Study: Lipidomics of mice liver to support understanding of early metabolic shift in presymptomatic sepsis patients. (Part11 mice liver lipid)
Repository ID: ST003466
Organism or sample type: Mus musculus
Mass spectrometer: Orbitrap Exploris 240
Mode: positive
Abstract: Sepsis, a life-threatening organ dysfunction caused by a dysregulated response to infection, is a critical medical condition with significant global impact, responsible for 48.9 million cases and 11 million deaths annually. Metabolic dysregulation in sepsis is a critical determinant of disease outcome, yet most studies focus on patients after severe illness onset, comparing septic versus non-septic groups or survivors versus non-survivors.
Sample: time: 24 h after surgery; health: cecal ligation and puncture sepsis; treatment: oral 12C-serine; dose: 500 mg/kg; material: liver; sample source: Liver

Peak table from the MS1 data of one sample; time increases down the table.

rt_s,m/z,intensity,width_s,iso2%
875,288.922,6.9e5,270,-
875,624.629,5.8e5,4,-
875,1188.374,5.2e5,3,108
875,646.611,3.8e5,4,-
875,1246.436,1.5e5,3,-
875,268.219,1.4e5,7,-
875,713.569,1.2e5,5,-
876,708.614,2.5e5,5,-
876,764.676,1.6e5,5,-
876,224.956,1.3e5,130,-
877,550.475,2.1e5,4,-
877,662.645,1.6e5,4,-
878,684.625,1.7e5,3,-
879,709.718,7.6e5,5,13
879,618.619,6.0e5,5,12
879,674.585,2.9e5,5,-
880,760.645,1.7e5,11,-
880,883.699,1.4e5,7,-
880,878.744,1.7e5,7,-
880,1484.432,1.3e5,3,-
880,782.578,1.2e5,6,-
881,1498.464,1.3e5,3,-
882,806.686,1.4e5,5,-
885,909.716,4.4e5,7,21
885,925.689,2.4e5,8,43
885,724.536,1.1e5,10,-
886,670.635,6.7e5,4,-
886,904.760,4.7e5,7,27
886,715.546,4.1e5,3,-
886,930.775,3.8e5,7,-
886,935.731,3.5e5,6,20
886,960.822,2.2e5,7,27
886,625.577,2.1e5,3,-
886,951.705,2.1e5,7,37
886,705.517,1.9e5,5,-
886,986.838,1.6e5,6,-
886,733.545,1.2e5,4,-
886,668.620,1.2e5,7,-
886,607.566,1.0e6,4,11
886,684.650,8.9e5,3,12
886,698.666,4.5e5,3,-
886,341.305,4.0e5,3,-
886,732.540,1.4e5,5,-
886,816.708,1.3e5,5,-
886,847.292,1.2e5,5,-
886,848.291,1.2e5,4,-
886,777.517,1.2e5,4,-
887,846.292,1.2e5,5,-
890,786.660,2.1e5,11,-
890,913.748,1.7e5,9,-
890,807.589,1.5e5,12,-
890,888.764,1.3e5,17,-
890,791.620,1.3e5,9,-
890,964.853,1.1e5,5,-
890,802.389,3.4e5,4,-
890,1262.393,3.3e5,3,-
890,908.790,1.9e5,19,-
890,832.702,1.5e5,4,-
891,853.629,1.1e5,9,-
891,868.649,1.1e5,40,-
892,269.226,2.5e5,4,-
892,890.779,1.4e5,6,-
893,684.614,2.6e5,24,-
893,981.280,2.3e5,4,41
893,689.569,1.4e5,24,-
894,688.601,7.4e5,3,12
894,709.720,2.9e5,4,-
894,980.278,2.2e5,5,-
894,834.611,1.4e5,6,-
894,817.634,1.9e5,5,-
894,916.797,1.1e5,5,-
895,812.675,3.6e5,6,25
895,681.846,1.5e5,13,-
896,786.700,4.8e5,11,-
896,760.645,1.8e5,6,-
896,796.583,1.5e5,5,-
896,1420.165,1.5e5,4,104
896,927.189,1.3e5,14,-
896,808.593,1.3e5,14,-
896,535.335,1.1e5,13,-
896,732.617,7.7e5,7,13
896,800.716,5.2e5,5,13
896,746.659,3.6e5,6,-
896,789.573,1.3e5,6,-
896,868.739,1.3e5,11,-
896,662.833,1.2e5,15,-
897,753.545,4.1e5,7,-
897,837.291,1.3e5,14,-
897,746.560,1.2e5,8,-
898,790.585,1.2e5,23,-
898,812.651,5.7e5,3,-
898,833.583,3.4e5,4,-
898,859.621,2.4e5,14,-
899,838.692,4.2e5,13,-
899,843.649,2.9e5,11,22
900,736.644,3.5e5,5,-
900,741.601,2.1e5,5,-
900,1464.991,1.5e5,6,47
900,748.545,1.2e5,11,-
901,762.660,4.8e5,7,24
901,906.776,2.7e5,7,-
901,911.730,2.4e5,6,-
901,783.589,1.8e5,6,-
901,792.707,1.6e5,5,-
901,888.708,1.4e5,9,-
901,880.757,1.3e5,11,-
901,804.708,1.2e5,5,-
901,620.707,1.2e5,3,-
902,767.616,2.8e5,7,-
902,937.747,1.6e5,7,-
902,927.701,1.4e5,9,-
902,893.663,1.3e5,9,-
902,909.637,1.2e5,3,-
902,932.790,1.6e5,5,-
902,919.678,1.1e5,9,-
903,686.644,1.5e5,9,-
903,935.653,1.2e5,5,-
904,652.660,2.9e5,4,-
904,674.642,1.9e5,5,-
904,914.724,1.6e5,6,-
904,644.494,1.2e5,38,-
904,1336.410,2.4e5,3,-
904,784.588,1.2e5,7,-
905,795.629,8.8e5,4,24
905,853.680,4.1e5,4,-
905,278.893,2.1e5,90,-
905,796.582,1.3e5,11,-
905,921.312,1.6e5,4,-
905,920.312,1.6e5,7,-
905,646.474,1.4e5,23,-
905,762.891,1.3e5,4,-
905,695.022,1.2e5,44,-
905,767.564,1.2e5,7,-
907,789.680,6.8e5,11,-
907,793.632,5.5e5,9,-
907,809.605,4.0e5,9,34
907,664.661,1.5e5,9,-
907,552.490,3.5e5,3,-
907,1414.975,2.1e5,5,46
908,269.226,1.1e6,5,-
908,885.637,3.2e5,8,-
908,869.663,3.1e5,9,-
908,940.739,2.4e5,5,-
909,961.667,1.7e5,4,-
909,1491.012,1.4e5,6,-
909,945.693,1.4e5,12,-
909,1467.923,1.8e5,3,-
910,1445.945,5.6e5,5,45
910,836.625,5.0e5,8,20
911,1423.964,2.4e5,5,-
911,818.721,2.2e5,8,-
911,1055.298,1.9e5,5,-
911,1054.296,1.7e5,4,-
911,831.726,1.6e5,12,-
911,804.707,1.3e5,7,-
911,1489.916,1.2e5,3,-
911,819.647,1.0e6,7,17
911,844.738,5.2e5,11,-
911,920.771,3.0e5,9,-
911,790.685,2.8e5,13,-
911,932.770,2.1e5,8,-
911,870.670,1.9e5,7,-
911,918.810,1.5e5,6,-
911,892.795,1.3e5,4,-
911,944.827,1.2e5,7,-
911,772.565,1.2e5,16,-
912,745.657,1.2e6,8,-
912,864.708,7.0e5,9,-
912,890.723,6.3e5,11,-
912,599.504,2.4e5,4,-
912,992.883,2.3e5,5,-
912,906.755,2.0e5,5,-
912,459.362,1.5e5,7,-
912,733.544,1.5e5,11,-
912,236.168,1.4e5,7,-
912,856.639,1.3e5,3,-
912,760.645,1.2e5,7,-
912,696.687,1.1e5,9,-
913,870.754,1.2e6,7,21
913,1449.980,1.2e6,4,45
913,856.739,1.1e6,5,23
913,835.621,8.0e5,7,-
913,1493.937,4.6e5,5,47
913,936.823,3.4e5,5,28
913,675.590,3.1e5,3,-
913,830.724,2.7e5,10,-
913,670.634,2.3e5,3,-
913,1487.927,2.0e5,5,76
913,964.852,1.8e5,7,-
913,776.680,1.6e5,4,-
913,740.676,1.5e5,10,-
913,978.863,1.3e5,3,-
913,743.633,1.3e5,8,-
913,473.377,1.2e5,17,-
913,721.206,1.2e5,20,-
913,510.400,1.2e5,9,-
913,726.660,1.1e5,9,-
913,882.754,7.7e5,7,-
913,757.648,7.7e5,7,-
913,897.774,7.6e5,8,-
913,869.741,6.1e5,8,-
913,958.787,3.6e5,4,-
913,946.785,3.0e5,11,-
913,760.675,2.9e5,8,-
913,881.737,2.7e5,5,-
913,840.125,1.6e5,10,-
913,798.262,1.3e5,25,-
913,681.845,1.2e5,7,-
915,906.848,1.6e5,8,-
915,895.679,3.3e5,15,-
915,682.179,1.7e5,15,-
916,896.770,1.1e6,10,-
916,861.637,1.1e6,7,-
916,966.755,4.1e5,5,-
916,911.654,3.3e5,17,-
916,898.777,2.8e5,11,-
916,987.684,2.4e5,3,-
916,971.709,2.0e5,4,-
916,941.782,1.5e5,11,-
916,1022.815,1.4e5,10,-
916,802.692,1.3e5,13,-
917,1493.023,5.5e5,5,-
917,1410.430,1.9e5,3,-
917,1497.977,1.3e5,3,-
917,908.769,8.3e5,6,-
917,895.756,5.8e5,7,-
917,896.686,2.1e5,12,-
917,907.753,1.6e5,11,-
918,730.536,1.1e5,13,-
919,937.668,9.3e5,5,31
919,712.645,3.0e5,13,-
919,789.574,1.5e5,21,-
919,921.694,9.8e5,5,22
919,972.801,6.0e5,6,-
919,717.600,1.8e5,11,-
919,748.545,1.3e5,15,-
921,768.708,1.9e5,15,-
921,738.660,1.4e5,7,-
921,758.222,1.3e5,15,-
921,217.105,1.2e5,38,-
922,998.817,1.1e6,5,23
922,984.800,6.5e5,5,26
923,806.722,2.5e5,5,-
923,983.782,1.6e5,5,-
923,888.765,1.3e5,4,-
923,994.330,1.3e5,7,95
923,764.676,8.6e5,5,18
923,820.737,5.5e5,5,17
923,970.786,5.4e5,6,-
923,769.632,5.2e5,5,-
923,785.607,3.0e5,5,28
924,992.772,7.0e5,4,28
924,1443.006,6.3e5,5,35
924,1013.698,4.9e5,4,39
924,997.728,4.3e5,4,-
924,1048.835,2.4e5,4,-
924,1020.800,2.1e5,3,-
924,854.723,1.9e5,7,-
924,1447.961,1.9e5,6,-
924,1034.819,1.6e5,5,-
924,643.485,1.3e5,22,-
924,859.678,1.3e5,8,-
924,951.811,1.3e5,10,-
924,765.093,1.1e5,3,-
925,846.753,1.2e6,10,21
925,811.622,8.4e5,8,18
925,709.516,2.5e5,24,-
925,828.706,1.8e5,11,-
925,832.739,7.1e5,7,-
925,1129.317,1.8e5,7,90
925,879.255,1.7e5,3,-
926,1495.949,1.6e5,5,-
926,1128.315,1.6e5,3,-
927,1473.976,7.4e5,5,46
927,1451.995,3.3e5,4,49
927,701.859,1.3e5,30,-
927,849.634,1.2e5,13,-
927,934.786,7.9e5,11,-
927,857.734,3.1e5,6,-
927,880.741,2.2e5,5,-
927,933.767,2.1e5,5,-
928,1486.449,1.9e5,3,-
928,623.002,1.7e5,3,-
928,1495.039,1.6e5,5,-
928,890.723,1.4e5,4,-
930,564.359,1.2e5,38,-
930,1040.632,1.2e5,17,-
931,966.702,2.0e5,4,-
931,959.781,1.7e5,4,-
931,887.783,1.4e5,3,-
931,883.751,3.6e5,6,-
931,832.606,1.2e5,7,-
932,973.725,4.0e5,5,22
932,994.786,3.9e5,3,-
932,989.699,3.8e5,5,43
932,1024.833,2.8e5,5,-
932,996.798,2.4e5,4,-
932,1010.816,1.4e5,5,-
932,636.478,1.2e5,42,-
933,968.769,8.7e5,5,-
933,864.525,1.5e5,8,-
933,356.909,1.4e5,19,-
933,598.453,1.3e5,32,-
933,753.061,1.6e5,3,-
933,701.192,1.5e5,15,-
933,798.594,1.5e5,4,-
933,344.228,1.5e5,18,-
933,654.332,1.3e5,19,-
933,756.557,1.2e5,11,-
933,849.519,1.1e5,46,-
934,909.767,5.3e5,6,-
934,916.763,4.9e5,3,-
934,723.534,3.7e5,7,-
934,274.274,2.5e5,5,-
935,916.265,2.7e5,3,-
935,918.263,2.6e5,3,-
935,809.662,1.8e5,11,-
935,943.691,1.7e5,5,-
935,481.413,1.4e5,4,-
935,730.533,1.3e5,17,-
935,662.498,1.2e5,19,-
935,892.793,1.1e5,8,-
935,745.548,3.0e5,3,-
935,839.626,2.0e5,6,-
935,818.099,1.8e5,5,-
935,623.804,1.5e5,7,-
935,759.900,1.5e5,17,-
935,702.536,1.4e5,9,-
935,779.247,1.4e5,11,-
935,642.479,1.2e5,16,-
936,804.707,5.0e5,5,-
936,811.103,2.1e5,10,-
936,535.335,1.9e5,5,-
936,533.280,1.9e5,9,-
936,898.169,1.6e5,7,-
936,350.254,1.6e5,17,-
936,600.468,1.5e5,50,-
936,382.316,1.4e5,40,-
936,856.304,1.3e5,17,-
937,216.923,2.0e5,38,-
937,602.447,1.9e5,13,-
937,1035.683,1.8e5,9,-
937,935.784,7.3e5,8,-
937,716.522,2.3e5,7,-
937,660.489,2.0e5,15,-
937,750.556,2.0e5,13,-
937,704.516,1.9e5,13,-
937,610.625,1.7e5,5,-
937,464.373,1.3e5,13,-
937,739.886,1.3e5,33,-
937,674.502,1.2e5,5,-
937,527.435,1.2e5,11,-
937,578.437,1.2e5,12,-
938,830.724,6.8e5,6,-
938,720.874,2.1e5,14,-
938,880.738,1.5e5,8,-
938,214.089,1.5e5,72,-
938,1040.633,1.4e5,11,-
939,835.678,3.2e5,7,-
939,985.795,3.0e5,5,-
939,1445.020,2.1e5,3,-
939,851.652,2.1e5,5,-
939,327.201,1.7e5,11,-
939,777.576,1.6e5,5,-
939,751.553,1.6e5,9,-
939,748.544,1.5e5,11,-
939,1014.845,1.2e5,3,-
939,1471.036,5.0e5,5,36
939,1475.993,2.3e5,4,-
939,1203.336,2.0e5,4,-
939,718.531,1.6e5,8,-
939,644.493,1.5e5,9,-
939,332.331,1.4e5,40,-
939,672.411,1.4e5,11,-
939,820.499,1.2e5,6,-
941,856.739,7.9e5,7,-
941,761.466,1.1e5,7,-
941,968.770,9.3e5,4,-
941,970.784,6.7e5,5,-
941,973.725,5.2e5,4,-
941,989.699,4.3e5,3,-
941,991.712,3.5e5,5,-
941,1024.832,2.7e5,4,-
941,1010.816,2.2e5,3,-
941,1015.715,1.9e5,4,-
942,861.694,4.4e5,7,14
942,994.787,3.2e5,3,-
942,999.742,1.7e5,3,-
942,998.813,1.3e5,5,-
942,817.608,1.3e5,6,-
942,797.740,1.2e5,6,-
943,766.692,4.5e5,5,-
943,740.676,3.3e5,7,-
943,877.668,2.5e5,6,-
943,771.647,2.2e5,4,-
943,787.622,1.5e5,3,-
943,953.274,4.1e5,3,-
943,822.750,3.1e5,7,-
943,952.274,1.9e5,4,-
943,745.629,1.6e5,5,-
